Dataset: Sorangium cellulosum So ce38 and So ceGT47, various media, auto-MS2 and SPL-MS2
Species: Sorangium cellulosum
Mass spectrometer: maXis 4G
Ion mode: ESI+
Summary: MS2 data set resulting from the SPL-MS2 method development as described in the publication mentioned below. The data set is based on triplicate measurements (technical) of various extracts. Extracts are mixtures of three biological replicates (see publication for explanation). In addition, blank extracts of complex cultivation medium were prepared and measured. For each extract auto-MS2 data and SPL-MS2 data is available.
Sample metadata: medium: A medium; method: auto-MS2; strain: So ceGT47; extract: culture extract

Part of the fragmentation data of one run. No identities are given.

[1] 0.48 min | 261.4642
M/Z|norm. int.
157.136|71
192.057|62
195.079|74
213.018|492
214.023|145
215.016|139
215.034|111
229.048|71
231.029|353
232.031|92
233.023|64
239.106|466
241.047|109
241.102|73
243.065|999
244.067|224
245.062|140
259.061|132

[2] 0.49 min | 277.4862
M/Z|norm. int.
261.076|999
262.077|134

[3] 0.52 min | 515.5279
M/Z|norm. int.
277.063|999
278.065|105
279.060|102

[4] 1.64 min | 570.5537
M/Z|norm. int.
198.124|60
213.160|34
226.118|392
227.122|81
243.109|137
244.093|139
261.119|151
341.145|164
342.146|46
358.171|999
359.175|210
457.236|49

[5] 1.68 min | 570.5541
M/Z|norm. int.
198.125|102
213.160|42
226.119|301
227.067|32
227.121|53
243.109|106
244.094|93
261.119|200
341.145|162
342.148|34
358.172|999
359.174|177
457.240|47

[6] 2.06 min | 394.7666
M/Z|norm. int.
175.119|600
185.164|882
198.124|597
213.159|358
216.097|393
226.119|999
230.114|308
240.098|252
240.133|672
241.081|386
258.108|367
286.188|561
302.671|275
303.213|707
323.171|263
323.840|497
324.176|274
327.130|534
327.168|274
328.116|239
355.160|656
379.202|347
379.695|750
380.197|311
388.206|433

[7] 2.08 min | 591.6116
M/Z|norm. int.
379.695|37
419.216|34
436.732|206
437.233|123
437.734|34
485.259|999
485.760|406
486.261|146
486.763|49

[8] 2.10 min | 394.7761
M/Z|norm. int.
175.119|498
185.165|746
198.124|324
213.159|274
216.099|212
226.119|999
240.134|448
241.082|298
258.110|300
286.186|753
303.212|505
323.842|241
324.178|462
327.130|324
327.166|365
328.109|267
329.681|274
345.141|281
348.185|231
355.161|565
379.203|369
379.695|725
380.197|241

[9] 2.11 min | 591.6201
M/Z|norm. int.
185.164|36
244.131|32
379.695|40
388.711|42
419.212|37
436.734|237
437.234|140
485.258|999
485.760|571
486.262|155
486.764|48
518.303|44

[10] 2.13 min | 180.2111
M/Z|norm. int.
180.102|999

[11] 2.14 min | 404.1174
M/Z|norm. int.
175.119|539
185.165|621
186.170|192
198.124|342
216.097|359
226.118|823
241.082|185
251.115|187
258.108|244
268.139|200
297.166|333
300.829|200
314.195|200
327.130|176
328.112|219
338.181|222
345.139|225
355.163|411
372.685|292
384.691|213
393.203|195
393.697|428
394.199|201
402.209|999

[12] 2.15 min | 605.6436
M/Z|norm. int.
185.166|61
372.684|39
393.696|33
433.217|39
441.730|32
442.223|106
442.724|40
450.734|322
451.236|198
451.737|67
469.245|35
481.740|30
490.749|272
491.249|101
491.748|41
499.261|999
499.763|596
500.265|124
548.792|47

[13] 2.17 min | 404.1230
M/Z|norm. int.
175.119|347
185.165|443
216.097|215
226.119|515
258.108|181
268.141|214
297.166|192
327.130|184
333.178|226
338.179|199
344.224|311
355.163|278
372.198|188
372.686|246
384.689|263
390.206|187
393.697|367
394.895|265
402.209|999

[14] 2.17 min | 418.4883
M/Z|norm. int.
185.164|931
198.124|371
213.159|218
216.097|307
226.119|999
227.119|205
229.129|246
230.112|256
240.134|440
246.156|401
258.109|374
286.188|209
295.175|218
323.169|342
327.129|470
327.165|307
355.160|519
357.223|314
374.249|469
379.206|220
402.208|218
406.208|215
414.720|369
415.212|835

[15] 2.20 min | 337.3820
M/Z|norm. int.
168.114|36
173.128|332
183.112|104
185.165|171
186.124|47
201.124|214
213.160|54
214.121|67
228.170|106
244.130|245
245.130|48
254.185|42
261.156|999
262.158|146
271.146|40
279.186|36
282.180|66
303.176|41
313.186|41
316.185|42
317.865|50
327.950|41
328.198|37
333.178|47

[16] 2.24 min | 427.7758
M/Z|norm. int.
185.165|999
186.168|320
213.163|274
216.097|292
226.119|757
229.129|289
241.081|286
246.157|632
251.113|286
258.108|280
309.175|312
327.131|286
345.143|294
355.165|303
356.854|344
357.188|370
368.202|421
385.229|300
420.208|332
421.212|352

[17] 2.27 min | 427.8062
M/Z|norm. int.
185.165|999
198.125|448
226.119|921
246.157|421
258.109|433
268.141|459
309.177|384
327.129|462
355.162|609
356.857|433
369.870|384
373.699|471
402.209|456
403.893|427
404.226|381
418.236|759

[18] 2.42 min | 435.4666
M/Z|norm. int.
171.113|91
173.129|304
183.149|385
184.153|69
199.108|159
201.123|142
211.144|493
212.145|67
226.156|58
230.151|303
240.135|59
246.145|220
254.148|78
255.176|381
309.191|65
312.690|69
321.228|69
326.168|116
326.687|179
327.202|414
327.689|61
328.205|125
335.200|503
335.701|229
336.200|106
337.187|97
339.239|151
343.197|999
344.201|250
345.204|60
391.192|65
400.736|57
406.243|104
412.291|67
424.218|73
424.253|105

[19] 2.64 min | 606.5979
M/Z|norm. int.
254.125|65
315.197|87
338.870|65
357.223|128
360.194|100
396.202|65
397.866|68
400.266|162
401.265|124
401.453|65
426.243|108
474.240|110
504.734|125
505.242|74
513.285|81
513.780|73
521.790|155
522.288|101
524.194|235
527.292|114
528.292|82
548.302|213
548.800|201
549.297|140
549.738|79
557.308|999
557.809|605
558.310|219
561.761|128
562.257|215
570.765|88
587.323|123
597.276|66
597.770|147
598.270|101
598.766|84

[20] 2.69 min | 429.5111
M/Z|norm. int.
199.181|210
203.103|999
204.106|133
213.087|40
216.123|36
217.117|75
220.119|35
221.106|53
226.117|34
227.176|63
249.096|96
300.670|34
316.187|47
343.164|39
344.182|43
350.146|46
391.186|45

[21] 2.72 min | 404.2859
M/Z|norm. int.
164.994|77
195.005|98
213.016|999
214.019|70
233.094|58
269.078|142
307.189|110
312.177|76
316.166|70
322.852|97
323.195|65
331.849|66
343.218|56
347.188|101
348.170|77
360.201|60
378.460|53
386.204|68

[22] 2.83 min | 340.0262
M/Z|norm. int.
185.103|80
203.105|47
225.170|72
234.125|50
244.097|108
249.159|59
253.165|58
257.169|47
260.160|47
261.123|117
264.141|68
298.190|54
303.145|999
304.148|186
320.172|407
321.174|91

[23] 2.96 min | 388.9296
M/Z|norm. int.
162.103|38
166.061|111
197.127|45
207.125|250
208.128|33
217.108|44
219.149|265
220.151|37
228.114|79
235.119|999
236.122|98
247.143|56
273.135|414
274.138|41
279.097|51
296.123|81
301.130|320
302.132|36
306.694|37
311.111|33
329.122|51
334.187|50
335.695|36
344.173|38
365.184|36
383.880|47

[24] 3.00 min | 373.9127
M/Z|norm. int.
157.108|161
175.119|193
211.156|999
212.157|225
217.137|240
226.119|161
228.182|379
239.150|382
244.130|164
244.163|234
255.144|247
256.178|285
268.141|519
270.147|161
286.150|269
296.173|291
298.174|345
303.176|316
312.202|424
313.197|357
322.188|187
329.228|986
330.233|161
339.213|632
340.197|360
340.243|180
356.240|740
357.223|847
358.226|177
367.206|205

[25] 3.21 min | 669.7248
M/Z|norm. int.
213.160|99
226.119|181
261.119|77
341.145|81
358.172|999
359.175|154
457.239|104

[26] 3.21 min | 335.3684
M/Z|norm. int.
183.148|60
185.166|998
186.168|110
197.128|92
198.125|183
209.055|71
211.145|90
213.160|999
214.161|140
215.117|46
226.083|64
226.119|324
227.067|196
227.106|44
243.109|183
244.093|119
245.094|47
252.135|61
261.120|63
266.222|84
267.206|51
279.175|55
294.217|111
295.217|43
312.227|199
313.233|71
323.136|49
324.118|181
325.120|59

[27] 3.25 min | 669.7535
M/Z|norm. int.
185.165|46
213.124|49
213.160|118
226.119|280
244.093|37
261.119|93
312.230|34
341.145|143
358.171|999
359.174|192
457.239|239
458.243|31

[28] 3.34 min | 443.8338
M/Z|norm. int.
175.119|127
185.163|107
216.097|106
226.118|183
233.165|752
240.134|139
261.158|580
286.186|109
303.212|149
323.840|87
327.129|90
328.113|87
331.670|145
332.169|106
345.145|86
354.855|95
355.160|179
355.191|90
379.695|147
388.208|91
419.213|241
419.719|105
431.272|119
436.733|999
437.234|436
437.270|135
437.736|185
437.776|99

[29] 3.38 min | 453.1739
M/Z|norm. int.
226.118|131
230.114|61
233.164|709
234.167|94
254.161|75
261.160|190
268.140|72
333.176|77
340.859|66
355.159|91
393.695|66
402.212|129
421.218|66
434.210|78
442.222|194
442.722|74
443.224|77
443.914|154
444.249|62
450.736|999
451.236|377

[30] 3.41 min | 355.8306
M/Z|norm. int.
157.134|74
169.134|264
173.093|74
175.119|268
184.108|79
197.128|215
209.093|267
215.113|204
226.118|285
232.140|205
235.119|134
243.144|108
244.147|76
257.142|83
269.160|227
287.171|129
301.186|108
311.171|174
312.166|862
313.167|248
329.192|999
330.196|224
340.183|119
341.191|79
350.208|93
